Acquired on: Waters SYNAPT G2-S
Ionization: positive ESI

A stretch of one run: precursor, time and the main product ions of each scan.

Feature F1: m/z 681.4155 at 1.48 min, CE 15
m/z (Th) = 124.0836,133.0851,147.0629,147.0669,207.0326,221.0847,222.0808,225.0471,266.9981,281.0497,324.9847,327.0735,341.0164,342.0209,355.0704,356.0716,359.0289,383.1358,400.9820,429.0871,430.0820,439.1968,479.3067,491.2985,495.2644,496.2651,551.3288,552.3305,553.3341,607.3905,608.3942,659.8956,663.4554,664.4474,672.9915,681.4147
Intensity = 26,46,44,37,90,118,21,20,80,57,55,18,311,46,130,27,19,20,83,200,41,75,23,20,109,95,114,26,19,62,37,19,39,49,29,999

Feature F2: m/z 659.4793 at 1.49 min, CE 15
m/z (Th) = 108.9988,133.0869,172.0720,175.0927,199.1026,203.1382,208.1158,232.9767,236.1964,256.2199,309.1920,313.2716,327.0758,383.1399,396.1760,439.2022,471.3315,480.0549,495.2515,495.2592,495.2699,506.0365,533.9445,540.3171,551.3199,551.3360,581.4847,582.5457,599.0375,607.3788,607.3962,643.4502,643.4747,644.4581,645.4590,647.3466
Intensity = 673,288,78,114,90,86,159,126,83,76,100,273,535,654,78,999,124,93,244,701,389,78,88,93,373,250,88,102,78,176,285,212,94,83,95,90

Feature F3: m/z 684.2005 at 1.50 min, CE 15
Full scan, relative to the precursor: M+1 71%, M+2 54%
m/z (Th) = 133.0767,147.0658,148.0659,149.0468,207.0320,208.0307,208.0375,209.0106,209.0289,221.0847,223.0822,225.0443,250.9653,265.0210,266.9983,267.9999,281.0523,282.0512,283.0441,324.9856,325.9845,341.0175,342.0175,343.0135,355.0694,356.0683,357.0650,359.0269,400.9805,400.9878,429.0875,430.0839,430.0936,431.0836,489.0544,684.1976
Intensity = 34,215,31,124,220,40,25,27,26,385,29,43,32,24,336,47,212,116,25,120,74,999,343,186,331,187,38,60,137,46,386,131,52,156,22,133

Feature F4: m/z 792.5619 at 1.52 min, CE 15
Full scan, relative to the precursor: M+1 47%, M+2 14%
m/z (Th) = 131.0839,133.0765,155.0882,166.0283,171.1186,175.1145,185.1314,222.0773,247.2386,313.2730,339.2844,355.2575,367.2820,369.2048,436.2761,473.0690,521.4501,582.4563,623.5032,624.4881,624.5061,625.5173,626.5176,642.4623,691.4687,728.1399,737.3305,739.5133,775.5370,783.0409,789.9890,790.9578,790.9785,792.5662
Intensity = 24,999,25,29,31,40,35,31,25,29,58,43,33,26,31,31,57,28,409,53,225,188,42,24,29,42,34,28,29,63,25,37,56,198

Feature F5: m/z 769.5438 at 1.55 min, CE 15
m/z (Th) = 133.0835,133.0882,148.0047,175.1005,189.0909,195.0024,221.1366,221.1905,265.1676,405.1596,406.1564,406.1645,407.1593,462.2685,480.2761,482.1247,515.2619,577.5205,579.5243,599.4913,599.5061,603.5334,604.8660,605.7111,612.9644,636.0250,656.2083,679.3500,681.0274,744.9125,751.1390,761.0208,761.0366,761.5334,763.5250,769.5416
Intensity = 142,110,58,56,67,396,153,63,57,999,91,59,61,105,114,120,55,86,145,148,192,116,59,68,66,79,94,62,54,62,58,98,61,171,88,505

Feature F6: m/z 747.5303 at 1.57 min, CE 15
m/z (Th) = 121.1058,133.0859,143.0854,154.1242,165.0963,177.1116,184.0737,216.1268,217.1335,226.1261,313.2752,313.2806,315.1878,337.2733,339.2922,340.2933,381.1580,385.0693,421.2486,439.2017,451.9621,575.5035,576.5003,576.5175,577.5129,577.5288,578.5164,671.2800,713.4068,713.4825,714.3135,733.1870,733.5137,739.0079,739.4811,747.5216
Intensity = 49,117,43,49,49,44,75,65,64,119,94,99,48,53,90,64,76,44,41,65,74,866,338,75,999,246,272,74,60,49,42,46,41,73,51,111

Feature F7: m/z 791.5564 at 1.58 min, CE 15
m/z (Th) = 124.9997,166.0641,184.0735,185.0757,601.5124,601.5280,602.5114,603.5330,604.5353,605.5455,624.5023,649.5160,650.5161,651.5264,669.4775,670.4833
Intensity = 82,13,999,47,57,19,16,205,75,40,11,16,12,13,28,16

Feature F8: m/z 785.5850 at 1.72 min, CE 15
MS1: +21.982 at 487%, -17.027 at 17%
m/z (Th) = 125.0002,184.0734,185.0767,186.0783,785.5840
Intensity = 61,999,66,14,66

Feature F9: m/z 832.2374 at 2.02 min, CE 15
m/z (Th) = 123.8571,125.0008,147.0655,149.0453,166.0668,184.0736,185.0773,207.0323,221.0843,222.0822,266.9988,268.0002,281.0506,282.0461,282.0557,283.0507,326.9653,341.0147,341.0243,342.0193,343.0117,355.0685,356.0652,356.0726,357.0639,400.9847,429.0877,832.2304,832.2446
Intensity = 42,82,18,12,13,999,60,47,104,11,62,18,148,13,19,25,34,29,12,21,14,209,25,33,14,28,16,12,28

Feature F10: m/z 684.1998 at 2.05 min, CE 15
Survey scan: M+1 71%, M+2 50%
m/z (Th) = 147.0666,148.0654,149.0466,184.0737,207.0314,221.0840,222.0796,222.0876,223.0686,223.0831,266.9998,268.0007,270.2785,281.0510,282.0514,282.0595,283.0458,288.8726,295.1049,324.9877,325.9867,341.0183,342.0149,342.0273,343.0103,343.0176,355.0691,356.0711,357.0671,400.9849,402.9823,429.0871,430.0882,431.0841,528.9307,684.2007
Intensity = 338,40,128,81,489,457,34,46,36,50,384,33,33,400,60,35,43,34,33,129,54,999,292,69,96,79,198,179,80,134,46,541,224,198,36,152

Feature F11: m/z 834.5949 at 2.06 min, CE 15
m/z (Th) = 125.0003,147.0645,166.0653,184.0734,185.0774,186.0771,207.0302,209.0281,221.0851,222.0870,223.0788,267.0015,268.0010,268.9953,281.0507,282.0489,282.0562,283.0509,284.0484,341.0154,342.0169,343.0191,355.0697,356.0690,357.0592,357.0686,358.0663,400.9832,402.9823,415.0343,416.0450,417.0324,504.1044,578.1127,777.4401,834.5935
Intensity = 69,23,20,999,65,36,38,17,92,28,18,30,22,35,103,24,14,41,30,30,27,17,167,73,30,75,29,31,15,23,14,27,35,14,14,147

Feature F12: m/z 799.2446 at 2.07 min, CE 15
m/z (Th) = 109.0664,115.1227,124.9981,166.0638,184.0727,185.0767,195.1113,199.8657,215.1581,228.1610,281.0482,353.2753,360.2773,503.0609,503.2415,505.3825,566.5103,573.4127,574.2097,574.2241,590.2971,592.2110,615.4662,617.4081,618.5685,619.4692,636.1252,650.4752,704.3093,738.4582,739.4460,739.4686,740.4679,743.3309,782.5236,797.5284
Intensity = 100,60,121,58,999,103,56,150,66,129,76,87,53,68,82,66,64,56,86,56,53,56,68,63,79,164,55,52,58,256,136,281,80,87,53,52
